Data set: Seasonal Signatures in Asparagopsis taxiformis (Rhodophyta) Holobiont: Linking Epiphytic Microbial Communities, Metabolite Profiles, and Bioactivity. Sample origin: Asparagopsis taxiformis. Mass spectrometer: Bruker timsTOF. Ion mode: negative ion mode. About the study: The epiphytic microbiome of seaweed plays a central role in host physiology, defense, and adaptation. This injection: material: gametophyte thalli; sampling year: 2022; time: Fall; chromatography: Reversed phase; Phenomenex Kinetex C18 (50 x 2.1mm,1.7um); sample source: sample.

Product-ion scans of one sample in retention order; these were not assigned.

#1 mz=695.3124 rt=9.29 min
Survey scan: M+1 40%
[126.9051,23]
[157.0849,16]
[695.3126,100]

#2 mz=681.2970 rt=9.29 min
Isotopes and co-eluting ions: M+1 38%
[126.9056,100]
[681.2907,58]

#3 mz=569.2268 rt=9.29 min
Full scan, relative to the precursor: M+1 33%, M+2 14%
[126.9052,100]
[244.2140,8]
[257.1508,10]

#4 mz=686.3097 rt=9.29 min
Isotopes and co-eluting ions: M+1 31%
[126.9051,100]
[312.2922,33]
[476.2770,18]
[641.5763,26]

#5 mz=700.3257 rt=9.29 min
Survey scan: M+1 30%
[305.0069,14]
[312.2906,100]
[313.2949,26]
[456.2719,7]
[476.2729,13]
[516.2892,9]
[517.2802,9]
[641.5763,23]
[642.5800,6]

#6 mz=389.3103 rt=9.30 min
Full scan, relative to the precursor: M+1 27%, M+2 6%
[329.2897,100]

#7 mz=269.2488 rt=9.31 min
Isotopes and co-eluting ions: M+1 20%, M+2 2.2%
[269.2486,100]

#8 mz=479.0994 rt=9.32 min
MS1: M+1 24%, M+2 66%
[126.9057,100]

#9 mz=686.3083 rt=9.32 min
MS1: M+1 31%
[126.9053,100]
[312.2906,12]
[641.5733,12]

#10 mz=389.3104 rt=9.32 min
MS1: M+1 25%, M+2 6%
[329.2918,100]

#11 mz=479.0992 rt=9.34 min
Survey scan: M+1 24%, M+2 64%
[126.9049,100]
[198.8386,7]

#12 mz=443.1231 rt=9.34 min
[109.0277,17]
[112.9867,27]
[126.9059,100]
[281.2487,29]

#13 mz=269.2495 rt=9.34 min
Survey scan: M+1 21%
[269.2491,100]

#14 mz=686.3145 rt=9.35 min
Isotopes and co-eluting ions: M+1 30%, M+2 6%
[126.9047,100]
[312.2907,23]
[476.2757,17]
[641.5747,43]
[684.3917,15]

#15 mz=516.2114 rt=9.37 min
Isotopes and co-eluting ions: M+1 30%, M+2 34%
[126.9049,100]

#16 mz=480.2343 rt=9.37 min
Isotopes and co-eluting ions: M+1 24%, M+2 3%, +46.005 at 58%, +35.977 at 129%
[126.9049,100]
[421.2737,3]

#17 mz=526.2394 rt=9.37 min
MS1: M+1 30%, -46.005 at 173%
[126.9050,100]
[172.9110,4]

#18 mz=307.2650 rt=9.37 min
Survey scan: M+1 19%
[307.2643,100]

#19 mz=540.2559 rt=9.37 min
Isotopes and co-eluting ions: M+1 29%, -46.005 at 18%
[126.9051,100]

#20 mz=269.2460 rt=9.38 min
[269.2481,100]

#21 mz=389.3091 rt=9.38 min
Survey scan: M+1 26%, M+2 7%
[329.2877,100]

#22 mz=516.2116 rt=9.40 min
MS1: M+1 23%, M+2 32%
[126.9051,100]

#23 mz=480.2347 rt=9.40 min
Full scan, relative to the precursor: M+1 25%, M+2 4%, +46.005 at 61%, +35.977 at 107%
[126.9050,100]

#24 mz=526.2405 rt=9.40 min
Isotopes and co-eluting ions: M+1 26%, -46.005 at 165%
[126.9051,100]
[172.9106,5]

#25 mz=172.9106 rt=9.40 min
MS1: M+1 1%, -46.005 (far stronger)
[136.9370,100]

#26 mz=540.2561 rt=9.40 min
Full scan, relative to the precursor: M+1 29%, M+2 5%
[126.9052,100]

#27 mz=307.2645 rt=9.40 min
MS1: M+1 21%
[307.2665,100]

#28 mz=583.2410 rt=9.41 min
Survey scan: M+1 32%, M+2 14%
[126.9063,11]
[146.6679,11]
[255.2330,100]

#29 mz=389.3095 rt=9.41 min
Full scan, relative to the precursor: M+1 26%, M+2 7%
[255.2316,91]
[329.2833,100]
[329.2915,100]

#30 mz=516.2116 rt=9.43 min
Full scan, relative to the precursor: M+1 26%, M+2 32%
[126.9053,100]
